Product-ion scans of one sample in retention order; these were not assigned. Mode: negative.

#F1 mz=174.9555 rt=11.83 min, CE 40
<5%: 173.1017 115.9204 111.0821 59.0136 156.9426 117.9184 87.0087 174.9524 83.9218 70.8794 95.9174 60.0207
5-25%: 156.0751 61.9882 154.9468 99.9263 74.0159
25-60%: 118.9660
>60%: 146.9608

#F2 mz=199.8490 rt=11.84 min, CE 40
<5%: 59.0136 155.1078 103.9773 61.9881 178.8905 83.0504 182.8934 183.1016 111.0817 182.9161 110.0391 57.0345 65.0352
5-25%: 139.1122 199.8493
>60%: 57.9753

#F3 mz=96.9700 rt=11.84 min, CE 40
<5%: 79.9577 77.9657 90.0446 63.9058
5-25%: 96.9700
>60%: 78.9590

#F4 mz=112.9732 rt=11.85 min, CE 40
<5%: 84.9908 69.9990
>60%: 68.9955

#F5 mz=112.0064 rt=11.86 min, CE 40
<5%: 84.9910 91.6439
>60%: 68.9955

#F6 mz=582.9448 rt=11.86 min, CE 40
<5%: 156.0050 68.9957 134.9870 85.9943 112.9856
5-25%: 184.9836 250.9749 78.9589 152.9955
>60%: 84.9908

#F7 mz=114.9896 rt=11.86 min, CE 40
<5%: 113.0029 84.9907 69.9988 98.0252 72.0453
5-25%: 99.9262 112.9857
>60%: 68.9955

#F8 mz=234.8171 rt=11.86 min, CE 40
<5%: 73.0296 108.9053
25-60%: 233.1540 234.8165
>60%: 126.9047

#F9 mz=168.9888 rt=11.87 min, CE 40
25-60%: 97.0661 59.0135 100.9613 51.8950 53.0345
>60%: 153.0062 168.9901 125.0606 68.9956 85.0296 125.0974

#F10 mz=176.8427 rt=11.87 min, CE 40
<5%: 118.9657 111.9530
5-25%: 146.9606
>60%: 176.8428

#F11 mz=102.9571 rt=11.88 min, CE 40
<5%: 100.9263 59.0136 101.0435 54.9502
5-25%: 61.9882 74.0241 57.0343
25-60%: 99.9262
>60%: 100.9613

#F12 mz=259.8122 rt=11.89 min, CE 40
<5%: 190.0182 230.2090
5-25%: 259.8122
>60%: 126.9046

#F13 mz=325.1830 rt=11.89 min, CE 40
5-25%: 59.0135 216.0090 112.9854 153.0484 131.0837 157.0992
25-60%: 183.0117 96.9605
>60%: 325.1831

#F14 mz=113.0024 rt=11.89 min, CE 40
<5%: 113.0027 84.9907
>60%: 68.9955

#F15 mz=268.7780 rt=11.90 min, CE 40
5-25%: 268.7780
>60%: 126.9047

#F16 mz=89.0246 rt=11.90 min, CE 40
<5%: 80.0340 55.0026 82.0718
>60%: 89.0246

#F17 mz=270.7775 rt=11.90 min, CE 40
<5%: 59.0137
5-25%: 268.7785
25-60%: 270.7774
>60%: 126.9047

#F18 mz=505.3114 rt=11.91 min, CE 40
<5%: 310.2745 153.9991 169.9739 68.9959 96.9703
5-25%: 281.2464 140.0117 282.2509 214.0480
25-60%: 309.2703 152.9954 78.9591
>60%: 307.2633 308.2664

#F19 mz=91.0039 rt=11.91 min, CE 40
5-25%: 60.3526 62.4126
>60%: 89.0247

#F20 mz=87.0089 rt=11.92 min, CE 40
5-25%: 87.0043
>60%: 87.0091

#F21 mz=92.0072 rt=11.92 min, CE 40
>60%: 67.8459 64.6900 51.0545

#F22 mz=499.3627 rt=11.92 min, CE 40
<5%: 295.2938 219.0643 141.0154 200.0522 112.9859 152.9948 155.9699 115.0470
5-25%: 296.2974 201.0547 142.0180 156.0056
25-60%: 78.9590
>60%: 298.3045 299.3079 297.3010

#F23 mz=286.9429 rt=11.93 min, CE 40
25-60%: 59.0134 71.0138 253.8110 215.7811 78.9588 54.0242
>60%: 76.0394 239.2387

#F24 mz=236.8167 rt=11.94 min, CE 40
<5%: 136.1158
5-25%: 235.1685 121.0291 234.8175
25-60%: 236.8168
>60%: 126.9047

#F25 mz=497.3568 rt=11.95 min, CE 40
<5%: 200.0503 156.0052 201.0538 218.0614 68.9957 476.8301 141.0142 59.0137 96.9705 141.0794
5-25%: 299.3070 142.0184 294.2891
25-60%: 298.3049 78.9590 295.2936
>60%: 297.3010 296.2975

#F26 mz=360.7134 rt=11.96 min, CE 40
<5%: 112.9860 105.0021 89.0247 52.9062
5-25%: 360.7141
>60%: 126.9047

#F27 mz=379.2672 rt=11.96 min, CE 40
5-25%: 78.9590 112.9858
>60%: 96.9605 61.9882

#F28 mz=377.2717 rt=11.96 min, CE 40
5-25%: 311.1676 96.9605 68.9957 240.7400 163.0029 78.9589 174.9546 112.9857
>60%: 61.9882

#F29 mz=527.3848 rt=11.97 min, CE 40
<5%: 152.9954 219.0644 68.9956 201.0557 130.9971 329.8411 461.7639 297.3013 475.3098 59.0137 112.9861 328.3426 298.3083 98.9740 96.9699 96.9607 127.0669 61.9879
5-25%: 323.3158 142.0177 156.0054
25-60%: 324.3204 78.9591
>60%: 326.3270 325.3234 327.3303

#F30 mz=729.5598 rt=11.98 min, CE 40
<5%: 196.0370 284.2635 269.2476 156.0057 464.3156 446.3007 279.2014 122.0011 270.2505 141.0144 166.0269 96.9700 347.2404 142.0175 642.4169 721.3799 132.8741
5-25%: 283.2553 267.2325 152.9954 268.2353
25-60%: 279.2321 280.2354 140.0114
>60%: 281.2475 282.2511 78.9590

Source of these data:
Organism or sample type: Caenorhabditis elegans
This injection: treatment: heat shock; fraction: 4-4.5 min; method: negative mode; fractionation: fraction 4-4.5 min
Study: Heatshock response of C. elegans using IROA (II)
